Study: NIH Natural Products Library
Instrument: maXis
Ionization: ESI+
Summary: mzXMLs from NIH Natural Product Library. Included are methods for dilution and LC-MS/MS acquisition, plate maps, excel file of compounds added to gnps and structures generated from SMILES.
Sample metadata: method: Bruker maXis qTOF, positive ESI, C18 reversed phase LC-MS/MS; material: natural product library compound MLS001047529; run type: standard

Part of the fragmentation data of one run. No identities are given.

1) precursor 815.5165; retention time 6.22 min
226.888  22.7
263.891  22.1
273.137  24.0
367.216  27.3
371.160  26.0
400.115  22.1
407.321  22.1
450.711  23.4
480.298  25.3
493.287  22.7
536.525  31.8
537.393  71.4
538.399  35.1
551.295  24.0
678.032  26.6
747.458  27.9
796.243  26.0
815.509  100.0

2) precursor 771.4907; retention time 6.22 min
127.031  8.7
227.954  8.6
228.173  8.9
230.125  7.1
347.161  7.5
368.900  7.6
443.788  8.7
469.145  7.1
535.797  7.5
606.222  7.5
610.203  8.2
688.332  7.8
730.712  7.3
759.054  7.8
768.680  7.5
768.863  8.4
769.067  7.3
771.480  100.0

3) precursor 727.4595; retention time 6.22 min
195.173  11.2
288.907  9.4
304.160  8.2
362.915  9.4
371.166  17.3
391.172  8.4
404.794  9.8
405.147  8.6
419.236  7.6
441.869  7.6
464.248  7.2
588.869  9.4
602.298  7.4
621.697  12.7
634.140  9.4
641.349  10.0
642.349  7.2
727.461  100.0

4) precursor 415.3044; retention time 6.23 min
134.912  6.0
152.898  1.9
212.100  4.7
244.183  8.2
278.186  9.5
283.262  6.5
287.768  5.0
289.161  8.2
311.293  1.7
330.943  8.2
371.163  6.7
371.270  4.9
372.176  9.2
378.240  9.5
409.171  5.2
411.243  5.4
413.320  6.0
415.304  100.0

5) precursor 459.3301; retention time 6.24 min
154.059  17.7
193.060  17.7
238.150  22.8
244.999  17.2
271.030  22.3
278.017  14.4
337.159  18.1
341.232  14.0
348.128  19.5
349.212  14.0
353.195  14.9
355.255  20.0
371.163  15.8
372.166  18.6
391.149  14.9
397.234  14.4
457.358  19.5
459.334  100.0

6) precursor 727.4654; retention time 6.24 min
123.919  4.9
152.138  4.8
205.212  5.1
250.862  4.7
259.115  5.2
303.151  4.4
331.176  9.2
370.921  4.5
375.192  5.6
376.230  5.7
388.292  4.3
479.244  4.5
520.766  4.8
590.851  4.2
641.346  6.7
723.521  4.3
725.043  4.5
727.462  100.0

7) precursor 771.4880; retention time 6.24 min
107.129  14.2
172.845  11.3
188.057  12.6
199.105  11.8
210.977  14.5
215.087  9.6
259.122  9.6
295.254  10.2
371.173  13.9
372.172  10.2
435.210  10.7
568.081  11.3
591.684  10.5
603.179  10.5
608.239  10.2
699.421  11.8
769.614  10.2
771.488  100.0

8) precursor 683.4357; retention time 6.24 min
141.053  6.7
184.102  7.0
185.086  6.4
229.103  7.8
230.114  6.4
359.145  6.2
375.200  7.0
419.237  6.7
521.084  6.7
557.293  9.7
568.712  6.2
597.322  13.7
598.316  6.8
604.861  7.0
639.127  6.7
639.470  8.4
680.470  6.2
683.433  100.0

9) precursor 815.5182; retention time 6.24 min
195.107  5.9
301.143  17.7
350.884  6.1
357.141  6.9
372.176  6.7
399.180  6.4
453.726  6.4
523.276  5.9
533.327  6.9
537.102  6.1
537.396  100.0
537.464  6.4
538.404  71.3
539.394  33.7
541.396  6.2
588.715  8.8
613.374  6.7
727.043  6.7

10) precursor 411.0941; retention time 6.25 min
122.975  29.5
174.109  21.5
294.851  32.9
329.128  23.5
329.153  14.1
371.164  100.0

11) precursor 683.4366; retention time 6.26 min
142.062  4.2
186.084  4.7
233.118  4.3
243.120  8.5
258.146  4.0
259.125  4.2
301.148  4.3
306.134  4.0
327.945  4.8
331.177  4.3
372.174  5.2
373.140  4.1
419.237  7.9
538.402  4.3
597.328  11.3
598.331  6.0
627.558  5.3
683.436  100.0

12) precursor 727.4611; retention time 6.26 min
127.074  7.0
185.008  7.4
209.108  6.8
220.935  15.1
243.121  7.0
259.125  6.8
287.147  6.2
306.035  8.0
328.251  6.7
353.869  6.7
371.184  6.1
375.200  6.7
391.208  6.7
399.200  6.2
458.887  7.4
563.262  6.2
642.362  8.2
727.459  100.0

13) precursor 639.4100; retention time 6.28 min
126.066  2.8
156.073  2.7
171.068  3.0
186.086  4.3
199.095  4.7
213.118  3.1
214.125  3.3
215.023  2.7
215.086  2.7
243.136  3.1
262.107  2.8
271.150  3.1
288.167  3.3
375.204  3.8
398.929  3.3
553.297  5.6
554.296  4.9
639.408  100.0

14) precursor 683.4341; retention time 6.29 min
161.124  7.4
171.058  8.6
224.902  9.7
233.114  6.7
262.107  6.9
271.154  7.2
287.147  7.1
331.178  6.9
355.252  7.7
361.033  7.1
365.140  7.5
391.204  7.8
504.611  7.1
525.026  10.0
528.566  6.9
544.145  6.7
597.305  9.6
683.436  100.0

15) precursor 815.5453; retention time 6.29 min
128.957  4.6
147.993  4.2
160.968  4.2
300.996  4.2
301.144  7.6
409.171  4.1
421.195  5.2
501.611  4.9
537.312  4.5
537.396  100.0
538.397  48.8
539.397  12.7
540.403  4.9

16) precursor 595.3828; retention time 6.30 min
113.909  4.2
155.065  3.1
171.059  6.6
186.084  3.5
211.023  3.0
243.122  6.0
262.104  3.3
287.148  4.9
317.115  6.4
326.846  2.9
353.730  3.7
409.167  3.1
475.751  2.9
509.277  10.8
511.281  3.2
511.402  3.0
584.294  3.3
595.380  100.0

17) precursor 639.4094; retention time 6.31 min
112.048  6.6
139.053  5.3
144.035  5.0
155.081  6.1
171.064  5.4
186.089  5.7
201.937  6.0
243.123  5.0
246.106  5.3
283.228  5.3
287.152  12.7
365.131  7.6
371.149  7.2
474.892  5.5
530.792  4.9
553.259  6.8
553.307  6.7
639.411  100.0

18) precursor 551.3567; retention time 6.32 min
107.979  4.2
133.091  5.6
139.072  5.4
183.093  4.5
200.112  4.6
215.094  4.3
218.098  5.3
282.920  4.1
287.142  6.1
345.236  4.3
371.116  5.3
457.902  4.5
465.248  6.9
466.262  4.4
467.251  4.7
478.238  4.5
528.291  4.1
551.354  100.0

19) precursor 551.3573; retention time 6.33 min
127.038  5.4
156.073  5.2
171.067  5.0
186.084  7.2
188.070  5.7
199.094  4.1
215.089  6.9
243.127  6.3
287.147  4.2
290.075  3.6
331.185  3.6
364.372  4.0
377.238  3.9
392.792  3.7
425.225  4.8
465.248  8.5
466.250  12.4
551.356  100.0

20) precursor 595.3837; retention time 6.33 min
107.965  4.8
111.039  6.5
130.028  5.2
139.070  5.7
156.074  12.3
186.087  4.9
199.096  6.4
216.092  4.7
243.111  4.6
245.092  5.4
319.160  9.9
371.155  5.4
379.204  5.0
396.853  4.7
448.012  6.4
509.269  11.2
551.332  5.0
595.384  100.0

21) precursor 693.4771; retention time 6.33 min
166.091  13.3
203.085  13.0
297.241  15.0
297.948  13.0
301.140  10.9
313.171  12.7
371.169  10.9
373.157  15.9
375.161  10.9
377.238  13.0
378.948  10.9
396.207  13.0
396.833  11.8
439.309  14.2
440.219  13.9
498.304  12.1
679.676  11.5
693.477  100.0

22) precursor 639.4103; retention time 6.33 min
133.085  12.6
140.041  15.9
140.078  15.3
171.060  11.7
172.074  16.5
227.170  13.8
243.124  22.5
283.260  13.8
301.145  12.3
303.134  11.4
371.174  12.6
408.205  15.6
421.027  14.4
437.180  11.7
479.109  13.2
492.117  14.4
528.891  11.4
639.410  100.0

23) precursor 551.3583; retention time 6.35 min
117.958  4.3
128.954  4.7
140.147  4.4
140.180  4.4
171.063  5.8
186.083  5.4
199.091  6.2
200.106  5.1
215.088  6.7
217.074  4.7
243.124  4.1
271.155  6.6
287.144  7.3
292.079  5.5
369.776  4.8
406.743  5.0
465.236  12.5
551.357  100.0

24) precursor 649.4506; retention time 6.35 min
127.867  7.8
226.950  9.0
255.199  10.6
314.130  8.7
359.126  9.4
372.164  12.0
392.315  8.0
397.297  16.0
420.799  8.5
475.122  9.4
482.267  10.4
483.983  9.2
520.130  9.4
545.353  9.2
572.353  10.1
594.742  9.7
607.360  9.7
649.452  100.0

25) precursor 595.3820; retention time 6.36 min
95.087  16.7
127.043  22.2
156.948  18.8
183.104  13.0
184.107  12.6
187.152  12.3
200.095  12.6
273.124  14.3
274.138  11.9
301.140  19.1
307.153  12.3
331.156  11.6
338.839  13.6
371.164  12.6
372.176  11.6
495.115  13.6
570.122  12.3
595.381  100.0

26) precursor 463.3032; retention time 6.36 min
107.086  9.3
121.104  8.7
127.034  10.9
171.073  8.7
172.064  9.9
188.995  9.5
195.084  10.9
215.090  8.9
246.068  9.1
337.159  12.4
377.194  10.1
378.197  8.5
383.105  8.3
385.013  8.7
388.857  8.9
401.172  9.1
426.234  9.1
463.304  100.0

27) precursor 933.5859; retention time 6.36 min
283.962  10.6
320.091  11.2
342.137  16.8
357.152  13.5
363.940  10.2
375.134  14.2
394.201  10.6
419.175  26.7
420.193  22.8
420.260  11.9
421.248  12.9
422.238  11.9
424.153  12.5
508.154  10.6
537.396  100.0
538.394  23.8
610.774  12.5
772.328  11.6

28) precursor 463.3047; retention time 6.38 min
105.071  6.6
109.078  5.1
111.045  15.5
127.036  10.5
174.064  5.8
188.087  5.3
201.079  8.0
243.080  6.2
250.185  5.4
297.268  5.5
337.165  6.1
376.210  5.4
377.211  5.9
401.169  5.4
433.161  5.3
435.151  5.9
446.799  6.1
463.304  100.0

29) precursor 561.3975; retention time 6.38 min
158.962  3.6
190.082  3.3
225.975  3.3
247.933  4.8
249.741  3.3
268.095  3.4
282.709  3.2
285.342  3.3
290.927  4.0
331.877  3.3
338.242  3.3
351.167  3.5
356.190  3.3
371.147  3.2
393.202  4.0
448.210  4.0
464.013  4.2
561.397  100.0

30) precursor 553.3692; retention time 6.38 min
108.046  16.5
131.092  16.1
133.064  14.6
171.065  21.9
175.156  15.8
178.929  14.6
192.944  14.2
218.078  15.0
228.131  18.5
235.950  15.4
237.116  14.6
239.165  22.3
313.178  15.0
371.182  13.5
423.002  13.1
479.009  18.1
551.357  100.0
551.622  16.1

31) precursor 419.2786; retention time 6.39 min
131.889  11.0
155.069  8.0
170.093  11.0
189.205  10.7
191.050  14.0
240.039  12.7
249.854  10.7
293.132  10.5
293.139  13.5
297.117  8.5
297.278  10.0
311.293  10.5
321.146  8.8
347.143  10.0
366.153  10.5
380.139  8.3
380.337  9.5
419.276  100.0

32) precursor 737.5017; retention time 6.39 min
153.807  9.1
158.967  9.4
210.122  11.5
227.119  11.3
279.862  11.3
293.952  15.3
371.169  9.4
373.155  11.5
385.184  9.4
405.163  10.7
407.196  9.1
501.120  9.6
532.963  11.3
538.399  9.4
677.188  13.1
695.426  10.7
718.519  13.1
737.505  100.0

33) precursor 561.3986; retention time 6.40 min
116.067  13.1
123.081  13.6
222.906  10.4
259.000  10.9
283.144  9.1
364.178  11.4
375.180  8.1
385.192  12.4
390.881  9.6
398.825  8.1
412.349  9.9
426.316  10.1
442.305  8.8
500.305  8.3
532.683  11.4
541.358  8.8
559.376  11.4
561.399  100.0

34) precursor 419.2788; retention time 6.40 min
105.032  12.7
112.048  9.9
155.071  18.2
156.076  14.0
187.070  4.8
215.148  12.0
239.842  1.7
293.141  10.6
297.265  12.3
308.141  7.9
310.244  6.8
333.162  9.9
342.788  12.3
357.009  11.3
383.074  9.2
392.176  13.4
412.442  4.1
419.279  100.0

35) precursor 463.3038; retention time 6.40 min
129.992  22.8
132.970  27.8
137.100  31.7
173.083  25.0
205.021  24.4
227.951  31.1
231.005  25.0
247.124  32.8
277.002  23.3
307.024  28.9
329.756  26.1
343.216  23.3
345.280  25.6
365.154  31.7
401.169  28.3
404.934  25.0
440.181  23.3
463.303  100.0

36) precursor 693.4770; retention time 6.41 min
156.945  5.8
275.315  6.1
280.888  5.6
297.841  5.6
311.342  8.1
331.163  6.5
371.173  7.5
405.171  7.0
407.172  7.2
407.839  9.1
409.775  5.6
409.831  8.1
516.211  9.1
545.599  9.1
556.259  6.1
676.478  6.7
690.877  8.9
693.477  100.0

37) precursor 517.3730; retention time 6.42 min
105.002  12.5
105.008  6.6
111.041  6.6
112.854  6.6
115.022  22.4
115.059  6.4
143.017  23.4
161.026  6.1
210.110  6.6
259.109  5.9
287.160  8.2
299.937  7.2
378.859  6.7
454.170  8.9
481.748  7.1
500.889  7.2
503.056  8.6
517.370  100.0

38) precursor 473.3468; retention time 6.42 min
95.946  5.9
119.065  5.6
131.966  6.9
152.175  5.9
176.999  5.4
202.897  5.6
221.752  6.9
236.730  6.8
239.140  8.9
277.134  6.8
351.831  5.8
352.137  6.8
385.186  8.1
395.146  5.9
437.783  7.7
467.302  8.7
469.460  6.9
473.346  100.0

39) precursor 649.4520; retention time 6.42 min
137.002  8.6
223.091  6.6
226.951  6.7
297.951  7.6
315.182  6.7
331.232  6.1
366.194  8.2
371.157  6.9
446.887  6.2
475.812  6.9
526.225  7.2
528.053  6.4
534.858  6.4
538.375  6.9
547.469  7.2
620.734  6.2
638.493  6.2
649.447  100.0

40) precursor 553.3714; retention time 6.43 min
107.961  14.3
112.050  18.2
132.986  22.7
151.028  14.3
189.085  19.7
200.106  16.7
216.921  16.3
255.228  17.7
271.226  28.1
287.137  42.8
297.271  20.7
312.189  16.3
337.879  16.3
548.592  17.7
550.641  19.7
551.355  100.0
551.416  18.2
551.612  20.2

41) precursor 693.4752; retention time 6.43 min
231.056  14.7
278.163  16.6
311.307  16.6
347.174  20.8
371.162  14.7
375.836  16.1
429.115  18.0
433.442  14.7
533.386  19.9
540.391  18.5
557.306  17.5
573.858  22.8
600.722  18.5
656.430  17.5
658.895  15.6
691.118  19.0
691.332  18.5
693.472  100.0

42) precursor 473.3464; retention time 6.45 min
176.142  16.3
186.059  12.5
188.943  15.3
210.009  10.2
250.172  11.2
272.141  13.2
302.071  16.3
305.158  11.5
332.131  13.2
335.753  14.9
345.243  13.2
352.126  10.8
363.890  10.8
367.178  10.5
398.672  15.3
404.298  11.9
470.168  12.9
473.345  100.0

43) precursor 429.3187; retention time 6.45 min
131.038  7.3
145.095  7.6
182.959  9.2
201.076  8.4
208.133  6.5
237.852  8.0
244.112  8.6
259.891  5.2
300.158  9.9
311.293  32.5
312.288  8.0
334.792  5.5
335.192  5.5
369.137  6.7
371.159  7.1
383.277  6.9
403.462  7.1
429.318  100.0

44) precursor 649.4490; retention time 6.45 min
184.886  10.2
210.965  11.7
226.951  12.0
243.944  11.7
261.881  13.4
283.845  10.2
306.034  9.9
309.078  13.1
346.272  12.0
375.223  15.2
379.196  12.7
409.260  12.4
538.099  9.9
548.994  13.1
565.119  13.4
589.217  13.4
604.871  10.2
649.448  100.0

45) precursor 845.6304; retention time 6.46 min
120.990  51.0
175.214  31.6
258.926  35.7
260.929  40.8
282.887  33.7
331.221  40.8
333.202  41.8
366.759  41.8
371.165  49.0
431.969  44.9
449.213  52.1
492.815  31.6
537.388  100.0
538.393  34.7
577.058  45.9
599.635  32.6
610.976  30.6
843.458  34.7

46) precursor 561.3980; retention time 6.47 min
135.002  4.3
181.049  3.1
234.107  3.4
274.870  4.3
276.983  3.1
284.264  3.4
293.173  22.9
294.180  3.0
308.728  3.2
323.050  3.3
357.047  4.1
436.972  3.2
438.780  3.6
455.253  3.0
515.823  4.1
534.900  3.8
558.532  3.6
561.397  100.0

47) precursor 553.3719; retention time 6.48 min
98.984  48.2
177.110  25.0
185.932  42.0
193.091  37.5
194.909  42.0
227.951  24.1
246.072  40.2
250.928  38.4
261.933  50.9
262.033  24.1
313.177  45.5
350.273  27.7
368.098  44.7
468.224  28.6
549.521  29.5
550.459  27.7
550.609  26.8
551.359  100.0

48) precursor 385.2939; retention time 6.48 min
95.894  15.8
109.099  20.7
129.862  14.3
133.059  16.3
156.005  15.3
275.115  25.6
282.071  18.7
284.264  21.2
319.316  12.8
339.264  17.2
345.221  15.3
353.233  20.7
370.933  19.2
381.930  16.7
382.997  13.8
383.421  19.7
385.291  100.0

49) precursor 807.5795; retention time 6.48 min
255.775  8.9
255.922  10.3
291.233  9.1
293.157  8.4
348.900  9.4
371.172  10.0
380.830  11.9
458.746  9.4
491.350  10.3
507.257  8.7
537.396  100.0
538.401  70.6
539.412  29.7
540.401  17.6
541.308  10.7
600.108  9.6
654.322  8.9
680.191  8.7

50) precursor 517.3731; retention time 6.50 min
105.001  3.7
112.890  4.7
133.030  4.9
143.017  20.6
144.016  4.2
202.963  4.4
205.135  4.7
221.154  3.9
306.313  3.8
306.871  3.9
323.286  4.1
374.109  4.4
428.864  3.9
429.326  4.0
460.837  3.7
462.963  4.8
467.776  3.9
517.372  100.0

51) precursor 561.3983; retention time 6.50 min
108.931  5.6
135.087  5.4
194.021  5.6
199.100  5.7
209.940  6.0
226.951  6.0
288.910  4.8
293.178  5.0
330.139  4.8
360.844  5.8
361.048  7.2
372.179  6.0
380.193  5.3
417.832  5.4
537.052  5.3
538.298  5.0
559.433  5.8
561.396  100.0

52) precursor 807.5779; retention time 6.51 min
107.969  18.0
164.941  10.5
226.949  12.6
243.015  10.8
250.985  12.3
251.903  12.9
253.156  10.8
264.911  12.0
295.069  16.8
311.027  15.3
371.178  17.7
439.167  15.3
507.759  12.3
532.812  12.9
537.395  100.0
539.390  12.6
540.393  12.9
580.755  11.7

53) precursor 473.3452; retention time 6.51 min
120.946  7.2
152.996  6.9
161.066  8.8
200.062  5.8
273.789  5.9
326.245  5.9
329.200  8.7
337.167  5.9
388.147  6.6
394.486  6.9
412.297  7.2
416.320  5.6
429.264  5.9
437.967  6.6
448.374  6.9
466.361  6.6
470.328  6.1
473.343  100.0

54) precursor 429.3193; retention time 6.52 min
97.102  12.7
184.986  10.3
214.909  13.4
244.283  13.7
311.291  27.4
312.294  22.6
312.323  5.5
327.220  6.8
350.176  12.0
356.111  11.3
422.924  12.0
424.690  3.4
429.322  100.0

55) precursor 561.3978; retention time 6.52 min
165.924  13.8
200.867  21.9
222.919  19.2
249.153  14.3
255.136  18.8
275.980  15.2
284.133  12.5
288.910  21.0
362.832  18.3
366.252  15.2
368.801  12.5
371.163  18.3
428.027  12.5
429.309  17.4
525.354  22.8
551.622  12.5
559.419  21.0
561.396  100.0

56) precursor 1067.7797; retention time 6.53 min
201.158  31.8
275.276  33.3
359.228  46.5
371.147  62.8
389.081  31.0
442.351  42.6
469.788  30.2
478.935  31.8
518.783  29.5
537.388  100.0
551.431  34.9
553.382  99.2
554.371  51.2
555.360  36.4
555.416  34.9
883.553  35.7
895.674  28.7
983.506  28.7

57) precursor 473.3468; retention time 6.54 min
170.951  7.3
203.957  7.9
228.980  4.7
230.120  4.5
242.851  5.5
285.322  5.5
302.791  7.0
305.012  5.3
333.199  4.5
362.120  7.3
367.156  5.2
388.257  4.2
408.359  3.8
408.395  6.2
429.891  4.4
454.901  5.0
471.322  3.8
473.346  100.0

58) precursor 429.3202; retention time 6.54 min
120.094  5.0
168.000  5.8
213.113  3.9
265.051  5.9
285.800  6.6
288.160  7.4
288.319  4.3
303.186  5.9
311.295  13.2
312.299  5.2
317.991  4.8
332.353  5.5
369.838  5.2
392.398  8.3
403.203  4.9
423.351  3.9
427.299  4.9
429.321  100.0

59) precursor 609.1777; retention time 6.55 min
166.975  20.8
191.099  21.9
194.879  21.4
201.003  22.4
224.011  21.4
226.020  21.4
227.036  21.4
238.996  21.9
250.881  27.6
270.012  20.8
285.003  24.5
311.104  20.8
344.749  21.4
437.251  21.9
525.082  100.0
526.092  44.8
527.099  22.4
606.998  26.6

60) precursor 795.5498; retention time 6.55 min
107.965  11.5
109.870  9.1
133.087  10.6
184.891  8.4
277.182  11.1
278.107  12.8
372.157  10.8
433.286  8.8
453.298  9.8
453.548  12.8
537.407  15.2
538.394  8.8
591.355  9.8
641.339  10.3
690.575  10.1
690.800  9.3
733.320  10.3
795.546  100.0

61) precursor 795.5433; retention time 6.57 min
129.985  9.7
164.913  9.7
257.887  10.9
264.927  10.0
368.850  12.4
465.837  10.9
503.833  10.6
537.384  22.1
537.414  13.0
609.240  11.2
611.123  12.4
689.806  13.9
726.737  11.2
738.161  11.5
754.970  13.3
764.945  9.7
793.517  16.3
795.543  100.0

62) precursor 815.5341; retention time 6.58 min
226.945  20.3
236.944  21.5
298.151  22.1
319.362  21.5
328.096  26.4
360.190  22.1
372.225  20.3
379.914  26.4
483.843  28.2
514.165  32.5
517.062  19.6
533.055  31.3
537.407  100.0
538.396  55.2
539.387  23.3
673.996  19.6
708.482  23.9
745.419  19.6

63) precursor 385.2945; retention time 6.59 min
150.068  10.2
166.879  9.6
187.084  4.4
193.891  1.5
215.075  11.7
216.974  11.7
219.181  8.7
248.751  6.7
294.153  10.2
303.092  2.9
309.203  6.4
319.276  4.1
324.317  9.3
378.115  6.1
382.404  11.4
383.728  6.1
385.293  100.0

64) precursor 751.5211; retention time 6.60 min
190.956  12.1
236.157  12.4
250.717  12.4
271.911  12.7
289.187  12.4
363.108  12.1
371.153  12.7
385.172  13.9
493.358  15.4
537.385  27.8
537.447  13.0
551.070  11.8
619.183  13.0
691.965  12.7
720.402  11.2
748.568  12.4
749.490  10.9
751.515  100.0

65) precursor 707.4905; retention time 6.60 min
133.082  4.5
161.011  3.7
163.030  3.9
177.113  4.8
191.099  5.5
232.890  3.6
236.157  3.5
306.072  3.7
357.144  3.4
369.194  4.6
371.154  3.5
457.323  3.6
530.938  4.5
531.388  4.4
537.408  4.3
549.240  3.6
704.566  4.2
707.492  100.0

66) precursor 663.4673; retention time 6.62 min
111.037  3.9
134.016  3.1
267.144  2.7
299.072  3.4
311.282  3.2
325.206  3.1
355.371  3.4
371.156  3.1
374.902  3.2
377.253  3.3
383.132  3.5
431.224  3.3
435.408  2.9
462.371  3.0
481.267  3.1
544.483  3.6
653.612  4.3
663.467  100.0

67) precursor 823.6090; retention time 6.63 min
151.023  17.9
156.956  14.0
244.092  15.2
285.893  18.7
309.074  49.4
311.247  17.5
344.223  15.6
351.860  14.4
371.164  14.8
375.820  18.7
396.920  13.6
452.737  16.0
472.968  20.2
518.750  14.0
537.397  100.0
538.388  59.1
538.429  15.2
539.387  17.9

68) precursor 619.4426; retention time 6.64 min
107.969  4.4
148.037  3.6
186.948  3.1
226.963  2.9
240.961  3.7
242.954  3.1
338.285  3.1
361.369  3.6
369.243  3.5
402.035  3.6
409.142  3.3
435.188  3.3
444.047  3.0
537.403  3.6
538.389  3.3
580.341  3.4
598.421  2.9
619.439  100.0

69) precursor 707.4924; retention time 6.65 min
196.025  21.7
216.921  28.3
225.051  18.9
237.959  20.0
262.112  20.0
288.923  27.2
304.910  25.0
309.137  18.9
358.269  21.7
399.163  18.3
400.297  25.6
412.098  25.6
425.206  23.3
426.208  20.0
441.881  25.6
447.211  19.4
461.238  24.4
707.488  100.0

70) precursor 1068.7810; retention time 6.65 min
145.964  18.0
226.954  33.3
243.946  18.4
260.154  17.3
273.090  14.5
281.692  19.6
313.185  64.7
314.177  19.6
315.178  14.5
324.080  15.3
369.783  16.1
429.188  18.0
514.751  15.7
537.391  38.8
552.917  17.3
553.373  100.0
554.394  52.1
555.378  15.7

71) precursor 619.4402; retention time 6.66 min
129.953  1.9
168.941  2.3
240.961  2.8
242.964  2.0
261.131  2.2
373.701  2.0
393.975  2.0
437.224  4.9
494.773  2.1
524.852  1.9
537.401  2.8
566.203  2.2
566.444  2.1
577.351  3.6
579.320  2.1
596.577  2.4
613.599  2.0
619.438  100.0

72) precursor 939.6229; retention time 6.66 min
281.137  7.5
365.193  11.1
369.151  4.0
383.208  4.2
425.055  6.3
425.215  100.0
426.220  28.7
427.225  7.2
428.221  4.4
537.398  50.9
538.394  19.9
538.442  4.7
539.402  10.9

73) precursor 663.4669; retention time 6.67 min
132.074  14.5
184.885  9.6
247.193  16.8
266.858  13.5
304.039  12.2
305.161  9.2
308.189  14.5
371.170  13.5
389.187  13.9
389.791  11.2
420.900  11.9
430.034  12.5
444.840  12.2
496.839  9.6
554.364  16.8
617.031  9.6
653.363  11.9
663.472  100.0

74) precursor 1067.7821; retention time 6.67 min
128.952  22.6
185.153  18.9
295.873  21.7
310.128  23.6
313.186  51.9
315.175  24.1
344.895  18.9
427.389  19.8
488.516  25.0
489.515  18.4
494.287  19.3
521.547  22.6
537.398  59.9
553.382  100.0
554.382  39.6
555.377  30.7
557.184  19.3
823.868  21.2
